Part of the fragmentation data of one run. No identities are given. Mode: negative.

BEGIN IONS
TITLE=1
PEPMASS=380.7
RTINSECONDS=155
126.9 100
380.7 12
END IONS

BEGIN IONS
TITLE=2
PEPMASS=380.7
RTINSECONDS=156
126.9 100
380.7 2
380.7 15
END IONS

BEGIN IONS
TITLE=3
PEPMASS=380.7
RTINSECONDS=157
126.9 100
380.7 14
END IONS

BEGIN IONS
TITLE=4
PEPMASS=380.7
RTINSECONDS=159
126.9 100
380.7 14
END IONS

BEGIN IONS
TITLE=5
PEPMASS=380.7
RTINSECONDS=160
126.9 100
380.7 14
END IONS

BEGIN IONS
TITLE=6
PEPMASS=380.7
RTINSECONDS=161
126.9 100
380.7 13
END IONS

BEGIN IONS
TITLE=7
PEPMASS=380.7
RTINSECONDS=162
126.9 100
380.7 19
END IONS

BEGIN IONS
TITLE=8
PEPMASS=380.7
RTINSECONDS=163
126.9 100
380.7 16
END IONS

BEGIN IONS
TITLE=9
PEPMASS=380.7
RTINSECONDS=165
126.9 100
380.7 14
END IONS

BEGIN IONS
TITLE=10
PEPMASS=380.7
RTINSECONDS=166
126.9 100
380.7 13
END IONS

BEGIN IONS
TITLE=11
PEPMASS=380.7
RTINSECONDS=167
126.9 100
380.7 11
END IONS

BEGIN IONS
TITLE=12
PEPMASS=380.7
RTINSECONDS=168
126.9 100
380.7 14
380.7 2
END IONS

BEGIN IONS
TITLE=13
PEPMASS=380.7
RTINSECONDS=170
126.9 100
380.7 12
END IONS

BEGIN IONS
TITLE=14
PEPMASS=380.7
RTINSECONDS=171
126.9 100
380.7 14
END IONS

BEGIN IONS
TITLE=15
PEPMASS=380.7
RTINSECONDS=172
126.9 100
380.7 15
END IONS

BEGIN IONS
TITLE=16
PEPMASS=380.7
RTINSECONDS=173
126.9 100
380.7 12
END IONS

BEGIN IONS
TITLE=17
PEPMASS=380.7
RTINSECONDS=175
126.9 100
380.7 13
END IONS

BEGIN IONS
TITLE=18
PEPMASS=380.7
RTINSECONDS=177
126.9 100
380.7 12
END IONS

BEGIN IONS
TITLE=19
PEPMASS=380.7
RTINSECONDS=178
126.9 100
380.7 16
END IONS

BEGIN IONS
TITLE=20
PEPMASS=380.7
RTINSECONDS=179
126.9 100
380.7 17
END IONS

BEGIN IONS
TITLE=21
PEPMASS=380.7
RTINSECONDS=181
126.9 100
380.7 18
END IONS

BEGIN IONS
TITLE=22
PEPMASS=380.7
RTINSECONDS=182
126.9 100
380.7 13
END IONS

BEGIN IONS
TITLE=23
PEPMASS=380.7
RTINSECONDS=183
126.9 100
380.7 16
END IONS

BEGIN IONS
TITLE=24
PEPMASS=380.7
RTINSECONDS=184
126.9 100
380.7 11
END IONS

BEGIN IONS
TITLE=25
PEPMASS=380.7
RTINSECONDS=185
126.9 100
380.7 12
END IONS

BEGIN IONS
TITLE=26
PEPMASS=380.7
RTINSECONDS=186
126.9 100
380.7 17
END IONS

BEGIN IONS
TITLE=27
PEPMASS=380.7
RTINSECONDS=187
126.9 100
380.7 13
END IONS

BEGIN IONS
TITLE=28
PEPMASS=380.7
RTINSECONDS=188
126.9 100
380.7 14
END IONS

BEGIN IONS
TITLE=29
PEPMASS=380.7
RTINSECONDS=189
126.9 100
380.7 19
END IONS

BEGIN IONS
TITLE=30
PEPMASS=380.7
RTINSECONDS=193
126.9 100
380.7 14
END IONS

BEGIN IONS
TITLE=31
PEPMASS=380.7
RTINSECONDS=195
126.9 100
380.7 17
END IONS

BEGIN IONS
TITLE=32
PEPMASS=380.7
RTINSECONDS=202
126.9 100
380.7 10
END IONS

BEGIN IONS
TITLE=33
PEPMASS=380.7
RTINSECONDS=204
126.9 100
380.7 17
END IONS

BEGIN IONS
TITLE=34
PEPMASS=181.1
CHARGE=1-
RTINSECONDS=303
101.0 100
END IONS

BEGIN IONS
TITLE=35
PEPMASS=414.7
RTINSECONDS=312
127.0 6
146.9 5
158.9 7
204.9 5
248.8 3
250.8 54
252.8 100
253.8 5
254.8 12
274.8 3
END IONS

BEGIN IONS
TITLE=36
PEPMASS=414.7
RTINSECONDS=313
175.9 7
240.8 6
250.8 79
252.8 100
254.8 21
END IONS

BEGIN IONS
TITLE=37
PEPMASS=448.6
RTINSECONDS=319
126.9 100
END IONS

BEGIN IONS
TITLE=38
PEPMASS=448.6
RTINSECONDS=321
126.9 100
END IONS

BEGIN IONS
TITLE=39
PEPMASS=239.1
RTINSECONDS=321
135.0 18
153.0 16
221.1 100
222.1 23
END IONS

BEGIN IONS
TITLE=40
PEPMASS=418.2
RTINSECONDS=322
190.1 100
206.0 41
254.8 41
310.1 51
418.2 95
END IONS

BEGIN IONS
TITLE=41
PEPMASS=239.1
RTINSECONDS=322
137.0 11
203.1 12
221.1 100
222.1 11
END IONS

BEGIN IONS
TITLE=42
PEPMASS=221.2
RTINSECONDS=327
220.1 32
221.2 100
END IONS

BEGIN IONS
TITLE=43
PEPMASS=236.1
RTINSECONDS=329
192.1 100
END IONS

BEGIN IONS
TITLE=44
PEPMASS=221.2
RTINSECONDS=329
156.9 52
221.2 100
END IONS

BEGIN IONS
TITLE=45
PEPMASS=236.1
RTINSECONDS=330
192.1 100
END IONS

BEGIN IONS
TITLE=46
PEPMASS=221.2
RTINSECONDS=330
184.0 53
221.2 100
END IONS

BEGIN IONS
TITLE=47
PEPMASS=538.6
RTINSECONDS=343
240.9 100
END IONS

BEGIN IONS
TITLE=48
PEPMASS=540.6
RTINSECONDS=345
126.9 100
END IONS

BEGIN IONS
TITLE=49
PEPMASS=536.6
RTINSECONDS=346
126.9 100
END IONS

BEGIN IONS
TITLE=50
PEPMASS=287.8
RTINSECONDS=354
188.9 63
206.9 100
END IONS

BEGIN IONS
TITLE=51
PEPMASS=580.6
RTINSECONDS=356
126.9 100
174.9 89
246.9 82
248.9 71
250.8 66
252.8 90
END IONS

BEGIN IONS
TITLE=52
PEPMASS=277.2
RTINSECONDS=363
205.2 48
277.2 100
END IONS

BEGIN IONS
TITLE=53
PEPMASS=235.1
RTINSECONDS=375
235.1 100
END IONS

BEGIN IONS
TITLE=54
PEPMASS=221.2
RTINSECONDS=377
182.9 20
221.2 100
END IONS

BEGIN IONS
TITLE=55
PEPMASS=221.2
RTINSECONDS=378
221.2 100
END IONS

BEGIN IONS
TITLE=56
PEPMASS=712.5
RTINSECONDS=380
126.9 99
320.0 26
538.6 34
712.5 100
END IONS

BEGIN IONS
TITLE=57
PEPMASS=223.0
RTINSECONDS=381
182.9 100
END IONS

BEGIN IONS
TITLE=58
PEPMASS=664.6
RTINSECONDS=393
126.9 100
277.2 26
408.8 25
486.8 21
582.7 22
END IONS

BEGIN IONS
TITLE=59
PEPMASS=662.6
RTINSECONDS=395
126.9 100
406.8 38
408.8 49
488.8 34
662.6 35
END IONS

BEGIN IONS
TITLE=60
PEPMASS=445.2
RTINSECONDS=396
126.9 100
347.4 49
366.2 51
END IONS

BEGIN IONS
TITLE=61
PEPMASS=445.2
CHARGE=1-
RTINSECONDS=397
365.2 100
END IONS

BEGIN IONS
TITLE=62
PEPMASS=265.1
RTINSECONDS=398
214.6 8
265.1 100
END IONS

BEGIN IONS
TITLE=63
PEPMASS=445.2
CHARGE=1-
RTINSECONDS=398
426.1 100
END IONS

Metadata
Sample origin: Asparagopsis taxiformis
MS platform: Bruker timsTOF
Sampling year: 2023
Time: Winter
Material: gametophyte thalli
Sample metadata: chromatography: Reversed phase; Phenomenex Kinetex C18 (50 x 2.1mm,1.7um); site: Shikmona; sample source: sample
Study: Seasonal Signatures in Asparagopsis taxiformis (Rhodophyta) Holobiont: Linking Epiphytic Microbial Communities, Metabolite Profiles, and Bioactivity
